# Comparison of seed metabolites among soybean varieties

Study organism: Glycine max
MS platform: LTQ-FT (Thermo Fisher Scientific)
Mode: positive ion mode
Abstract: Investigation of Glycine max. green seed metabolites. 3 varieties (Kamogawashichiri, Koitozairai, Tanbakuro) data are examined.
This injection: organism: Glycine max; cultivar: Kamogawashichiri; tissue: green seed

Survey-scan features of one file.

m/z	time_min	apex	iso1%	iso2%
1139.701	13.92	8.6e2	-	-
811.921	13.97	2.2e3	-	-
391.285	13.97	1.9e3	-	-
166.085	13.97	1.4e3	-	-
312.126	13.97	1.0e3	-	-
266.232	13.97	8.3e2	-	-
311.116	14.01	1.9e3	-	-
207.113	14.05	5.4e3	-	-
556.364	14.05	1.7e3	-	-
166.085	14.05	1.5e3	-	-
207.115	14.05	1.1e3	-	-
166.083	14.05	9.0e2	-	-
166.086	14.09	5.4e3	-	-
556.167	14.09	3.0e3	-	-
1266.783	14.09	2.0e3	-	-
311.128	14.13	4.2e3	-	-
311.117	14.13	4.1e3	-	-
1101.577	14.13	9.0e2	-	-
773.349	14.17	8.8e2	-	-
220.118	14.31	1.9e3	-	-
376.124	14.31	1.8e3	-	-
585.720	14.36	4.2e3	-	-
585.231	14.36	1.2e3	-	-
810.850	14.36	8.7e2	-	-
220.118	14.40	4.7e3	-	-
585.194	14.40	1.6e3	-	-
585.242	14.40	1.6e3	-	-
1118.814	14.45	1.4e3	-	-
235.180	14.49	6.6e3	16	-
784.754	14.49	2.8e3	-	-
235.173	14.49	9.4e2	-	-
380.032	14.54	5.8e3	-	-
1119.695	14.54	1.1e3	-	-
1102.749	14.54	1.1e3	-	-
1119.781	14.58	1.1e3	-	-
540.614	14.63	2.3e3	-	-
236.183	14.63	1.5e3	-	-
376.019	14.63	1.5e3	-	-
644.324	14.67	2.2e3	-	-
966.184	14.67	1.5e3	-	-
773.549	14.72	1.8e3	-	-
235.180	14.77	7.6e3	-	-
376.019	14.77	1.5e3	-	-
235.177	14.77	1.4e3	-	-
304.641	14.77	9.7e2	-	-
785.354	14.81	1.2e3	-	-
408.114	14.86	1.5e3	-	-
391.088	14.86	1.3e3	-	-
611.288	14.86	9.7e2	-	-
966.434	14.91	1.7e3	-	-
1494.909	14.91	1.2e3	-	-
773.750	14.91	1.1e3	-	-
386.673	14.95	2.8e3	68	-
980.188	14.95	1.7e3	-	-
702.313	14.95	1.6e3	-	-
1119.641	14.95	9.3e2	-	-
773.342	14.99	6.3e3	-	-
702.297	14.99	3.8e3	-	-
773.429	14.99	2.7e3	37	-
377.040	14.99	1.2e3	-	-
266.233	14.99	1.0e3	-	-
1104.709	14.99	8.7e2	-	-
386.679	15.03	4.0e3	-	-
784.953	15.03	3.0e3	-	-
980.438	15.03	2.5e3	-	-
966.185	15.03	1.7e3	-	-
1118.774	15.03	1.5e3	-	-
966.935	15.03	1.2e3	-	-
249.206	15.03	9.2e2	-	-
981.190	15.07	1.6e3	-	-
249.206	15.07	1.1e3	-	-
1119.728	15.12	6.1e3	-	-
391.285	15.12	2.1e3	-	-
541.282	15.12	9.2e2	-	-
1147.761	15.16	9.1e2	-	-
784.353	15.26	1.5e3	-	-
408.114	15.26	1.1e3	-	-
235.180	15.30	8.0e3	-	-
434.153	15.30	3.3e3	-	-
434.173	15.30	2.7e3	-	-
434.140	15.30	2.3e3	-	-
434.147	15.30	2.0e3	-	-
434.180	15.30	1.9e3	-	-
1118.638	15.34	1.2e3	-	-
474.173	15.39	2.0e3	-	-
1123.677	15.43	1.9e3	-	-
966.684	15.43	1.5e3	-	-
376.019	15.43	1.5e3	-	-
810.392	15.43	1.3e3	-	-
611.288	15.43	9.1e2	-	-
235.181	15.48	7.2e3	-	-
378.139	15.48	2.6e3	-	-
784.553	15.48	2.3e3	-	-
785.153	15.48	1.9e3	-	-
249.206	15.48	1.3e3	-	-
785.354	15.53	1.2e3	-	-
1102.616	15.53	1.0e3	-	-
810.896	15.58	1.1e3	-	-
378.016	15.62	1.4e3	-	-
1119.780	15.62	1.0e3	-	-
980.691	15.67	2.7e3	-	-
811.419	15.72	5.5e3	-	-
980.940	15.72	1.7e3	-	-
249.206	15.72	9.5e2	-	-
414.198	15.77	3.4e3	-	-
1120.731	15.77	2.0e3	-	-
551.352	15.77	1.8e3	-	-
376.019	15.77	1.5e3	-	-
304.634	15.77	1.2e3	-	-
609.229	15.77	1.2e3	-	-
405.197	15.77	1.0e3	-	-
540.612	15.81	2.0e3	-	-
810.461	15.86	1.6e3	28	-
377.041	15.86	1.5e3	-	-
406.171	15.86	1.4e3	-	-
406.165	15.90	5.4e3	-	-
294.263	15.90	8.7e2	-	-
1139.615	15.90	8.7e2	-	-
445.229	15.95	3.8e3	-	-
810.828	15.95	1.0e3	-	-
405.176	15.99	4.7e3	-	-
422.202	15.99	3.9e3	-	-
235.185	15.99	1.0e3	-	-
266.233	16.04	1.1e3	-	-
198.186	16.04	1.0e3	-	-
378.016	16.09	1.5e3	-	-
610.259	16.09	1.0e3	-	-
540.947	16.13	1.5e3	63	-
1124.680	16.13	1.2e3	-	-
304.640	16.13	1.1e3	-	-
567.241	16.18	8.0e3	-	-
462.234	16.22	4.0e3	-	-
427.196	16.22	3.9e3	-	-
102.547	16.22	2.3e3	-	-
380.038	16.22	1.6e3	-	-
205.089	16.22	1.3e3	-	-
1102.749	16.22	1.1e3	-	-
609.242	16.22	1.0e3	-	-
380.032	16.25	6.2e3	-	-
445.207	16.25	5.3e3	39	-
102.548	16.25	3.7e3	-	-
246.123	16.25	3.5e3	-	-
265.143	16.25	2.8e3	-	-
445.212	16.25	2.2e3	-	-
1494.877	16.25	1.5e3	-	-
102.547	16.25	1.0e3	-	-
380.022	16.25	9.6e2	-	-
649.341	16.29	6.7e3	-	-
205.092	16.29	6.7e3	18	-
1305.790	16.29	6.2e3	63	-
246.125	16.29	5.9e3	-	-
205.102	16.29	4.6e3	-	-
649.227	16.29	2.5e3	-	-
609.266	16.29	2.1e3	-	-
610.247	16.29	9.0e2	-	-
561.172	16.32	5.3e3	-	-
102.548	16.32	3.8e3	-	-
811.375	16.32	1.2e3	-	-
625.224	16.35	5.6e3	-	-
391.287	16.43	1.2e3	-	-
376.019	16.48	1.4e3	28	-
357.082	16.52	1.9e3	-	-
784.553	16.52	1.8e3	-	-
784.953	16.52	1.6e3	-	-
374.108	16.52	1.0e3	-	-
1118.773	16.56	1.4e3	62	-
565.154	16.61	7.5e3	-	-
565.189	16.61	7.4e3	-	-
565.200	16.61	5.2e3	-	-
565.162	16.61	4.9e3	-	-
565.133	16.61	4.1e3	-	-
565.144	16.61	3.3e3	-	-
565.210	16.61	2.2e3	-	-
784.352	16.61	1.2e3	-	-
611.287	16.65	8.7e2	-	-
551.854	16.74	1.5e3	-	-
405.197	16.74	1.0e3	-	-
376.019	16.79	1.4e3	-	-
357.082	16.84	1.3e3	-	-
198.185	16.84	9.0e2	-	-
464.140	16.89	5.6e3	-	-
381.036	16.89	1.4e3	-	-
540.947	16.93	1.6e3	-	-
517.591	16.97	7.6e3	82	-
266.233	16.97	1.6e3	-	-
551.352	16.97	1.6e3	-	-
1147.759	16.97	1.3e3	-	-
249.207	16.97	8.6e2	-	-
295.132	17.02	1.6e3	-	-
980.439	17.02	8.8e2	-	-
294.264	17.02	8.6e2	-	-
391.284	17.06	1.9e3	-	-
378.016	17.06	1.6e3	-	-
810.461	17.06	1.4e3	-	-
626.280	17.06	1.2e3	-	-
610.296	17.06	1.0e3	-	-
380.032	17.10	6.6e3	-	-
406.207	17.10	4.0e3	-	-
1118.599	17.10	8.5e2	-	-
433.141	17.14	6.8e3	-	-
